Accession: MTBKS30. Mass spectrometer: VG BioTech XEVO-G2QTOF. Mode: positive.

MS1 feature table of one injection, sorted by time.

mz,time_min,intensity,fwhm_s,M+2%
582.899,0.72,3.4e2,1,-
611.899,0.73,5.1e2,1,-
243.995,0.73,6.2e2,1,-
470.905,0.73,4.0e2,1,-
425.950,0.73,3.2e2,1,-
585.885,0.73,5.1e2,0,-
272.944,0.73,4.1e2,2,-
470.917,0.73,4.0e2,1,-
232.921,0.73,3.1e2,1,-
413.912,0.73,5.9e2,3,-
243.998,0.73,7.4e2,1,-
450.893,0.73,5.7e2,1,-
527.897,0.73,5.0e2,1,-
113.010,0.73,4.9e2,1,-
582.889,0.74,8.3e2,1,-
414.923,0.74,4.9e2,2,-
74.032,0.74,4.0e2,1,-
315.953,0.74,5.6e2,1,-
454.899,0.74,4.8e2,2,-
752.857,0.74,4.8e2,2,-
468.907,0.74,4.7e2,1,-
696.855,0.74,4.1e2,1,-
725.870,0.74,3.2e2,1,-
66.018,0.74,7.1e2,1,-
158.009,0.74,4.9e2,1,-
528.902,0.74,4.4e2,1,-
242.949,0.74,4.3e2,1,-
586.901,0.74,4.2e2,1,-
228.968,0.74,7.7e2,2,-
496.895,0.74,7.3e2,1,-
585.893,0.74,6.8e2,1,-
840.859,0.74,4.4e2,1,-
869.843,0.74,7.4e2,3,63
753.861,0.74,4.9e2,1,-
798.353,0.74,3.6e2,3,-
842.837,0.74,3.4e2,1,-
812.852,0.75,5.7e2,2,-
698.860,0.75,4.2e2,1,-
811.866,0.75,3.6e2,1,-
387.924,0.75,3.6e2,2,-
984.822,0.75,3.4e2,1,-
172.979,0.75,3.3e2,1,-
644.858,0.75,3.2e2,1,-
271.945,0.75,8.2e2,3,-
106.004,0.75,6.4e2,4,-
413.868,0.75,5.9e2,2,-
267.012,0.75,3.6e2,2,-
231.925,0.75,3.5e2,1,-
587.891,0.75,3.3e2,1,-
911.843,0.75,3.1e2,1,-
288.956,0.75,8.6e2,5,-
453.901,0.75,7.3e2,3,-
386.912,0.75,5.7e2,1,-
528.911,0.75,5.5e2,1,-
926.836,0.75,4.5e2,2,46
583.392,0.75,4.2e2,2,-
584.398,0.75,4.0e2,1,-
337.973,0.75,3.7e2,1,-
855.847,0.75,3.4e2,2,-
868.353,0.75,3.3e2,1,-
725.854,0.75,3.2e2,1,-
925.845,0.75,3.2e2,1,-
840.833,0.75,3.1e2,1,-
670.878,0.75,3.1e2,3,-
644.899,0.75,4.0e2,1,-
228.964,0.75,8.5e2,1,-
355.932,0.75,7.4e2,3,-
926.821,0.75,4.5e2,2,-
870.823,0.75,3.8e2,1,-
469.921,0.75,3.6e2,1,-
969.318,0.75,3.5e2,1,-
254.941,0.75,3.4e2,1,-
94.546,0.75,3.3e2,1,-
1041.809,0.75,3.2e2,1,-
298.940,0.76,7.3e2,2,-
271.952,0.76,5.9e2,1,-
726.868,0.76,5.7e2,1,-
272.948,0.76,5.4e2,1,-
911.824,0.76,3.8e2,0,-
70.980,0.76,3.6e2,1,-
626.869,0.76,3.5e2,1,-
983.833,0.76,3.5e2,2,-
697.374,0.76,3.2e2,1,-
123.040,0.76,3.1e2,4,-
868.830,0.76,5.9e2,2,-
698.872,0.76,5.9e2,3,-
841.849,0.76,4.8e2,1,-
753.880,0.76,4.2e2,1,-
470.921,0.76,3.6e2,2,-
684.380,0.76,3.4e2,1,-
682.878,0.76,3.1e2,2,-
754.862,0.76,7.9e2,2,-
585.889,0.76,7.6e2,1,-
500.908,0.76,4.7e2,2,-
470.899,0.76,4.1e2,2,-
926.336,0.76,3.9e2,1,-
696.882,0.76,3.8e2,1,-
798.857,0.76,3.4e2,2,-
698.894,0.76,3.2e2,1,-
797.365,0.76,3.1e2,1,-
287.956,0.76,5.4e2,2,-
309.972,0.76,4.1e2,2,-
454.893,0.76,4.1e2,3,-
83.536,0.76,4.0e2,2,-
74.531,0.76,4.0e2,3,-
700.872,0.76,3.8e2,2,-
231.929,0.76,3.8e2,1,-
856.343,0.76,3.6e2,2,-
469.914,0.76,6.2e2,3,-
840.845,0.76,6.1e2,1,-
699.876,0.76,4.3e2,3,-
646.880,0.76,4.0e2,1,-
583.401,0.76,4.0e2,1,-
140.961,0.76,4.0e2,4,-
983.815,0.76,3.9e2,4,-
468.914,0.76,8.8e2,2,-
157.015,0.76,8.8e2,3,-
243.996,0.76,8.5e2,1,-
527.893,0.76,6.7e2,1,-
868.842,0.76,6.6e2,1,-
423.951,0.76,6.4e2,2,-
337.969,0.76,5.1e2,1,-
811.855,0.76,3.9e2,2,-
883.829,0.76,3.7e2,0,-
898.846,0.76,3.5e2,1,-
970.332,0.76,3.4e2,1,-
537.892,0.76,3.4e2,2,-
586.890,0.77,7.1e2,1,-
755.863,0.77,6.6e2,2,-
697.876,0.77,5.4e2,3,-
272.944,0.77,5.2e2,4,-
683.875,0.77,4.0e2,3,-
752.872,0.77,3.5e2,1,-
69.983,0.77,3.5e2,2,-
400.937,0.77,3.3e2,1,-
66.019,0.77,7.3e2,2,-
240.953,0.77,7.2e2,3,-
585.898,0.77,6.6e2,1,-
613.880,0.77,6.0e2,1,-
614.885,0.77,5.9e2,3,-
297.941,0.77,5.9e2,1,-
113.010,0.77,5.3e2,2,-
186.958,0.77,4.9e2,3,-
583.382,0.77,4.0e2,1,-
425.953,0.77,3.9e2,3,-
149.951,0.77,3.8e2,0,-
263.931,0.77,3.8e2,1,-
95.044,0.77,3.2e2,4,-
497.905,0.77,8.2e2,1,-
107.000,0.77,7.8e2,4,-
499.908,0.77,7.6e2,2,-
298.938,0.77,7.0e2,2,-
158.011,0.77,6.0e2,2,-
469.906,0.77,5.4e2,1,-
727.866,0.77,5.0e2,1,-
528.902,0.77,5.0e2,2,-
160.991,0.77,4.2e2,1,-
927.824,0.77,3.9e2,1,-
813.845,0.77,3.6e2,1,-
230.965,0.77,3.6e2,1,-
231.927,0.77,3.4e2,1,-
956.825,0.77,3.1e2,2,-
288.951,0.77,7.9e2,1,-
227.983,0.77,7.4e2,1,-
498.913,0.77,7.1e2,2,-
74.032,0.77,4.6e2,2,-
869.338,0.77,4.5e2,2,-
74.532,0.77,3.8e2,1,-
654.856,0.77,3.8e2,1,-
655.872,0.77,3.4e2,1,-
83.037,0.77,3.3e2,3,-
125.986,0.77,8.4e2,1,-
413.925,0.77,7.2e2,3,-
470.911,0.77,6.0e2,2,-
414.917,0.77,5.4e2,2,-
312.922,0.77,4.8e2,1,-
426.902,0.77,3.7e2,2,-
454.905,0.77,3.5e2,1,-
500.903,0.77,3.3e2,1,-
754.855,0.78,6.5e2,1,-
204.965,0.78,6.1e2,1,-
316.954,0.78,5.9e2,2,-
527.917,0.78,3.1e2,1,-
526.887,0.78,8.4e2,2,-
497.911,0.78,8.2e2,1,-
611.899,0.78,7.9e2,1,-
528.890,0.78,4.8e2,1,-
386.934,0.78,4.6e2,1,-
869.826,0.78,4.5e2,1,-
413.869,0.78,4.0e2,1,-
263.934,0.78,3.6e2,1,-
216.950,0.78,7.6e2,1,-
240.958,0.78,5.6e2,1,-
356.936,0.78,5.6e2,1,-
870.850,0.78,5.3e2,1,-
100.024,0.78,5.1e2,4,-
267.015,0.78,4.4e2,1,-
654.874,0.78,3.6e2,1,-
400.932,0.78,3.2e2,1,-
539.901,0.78,3.1e2,1,-
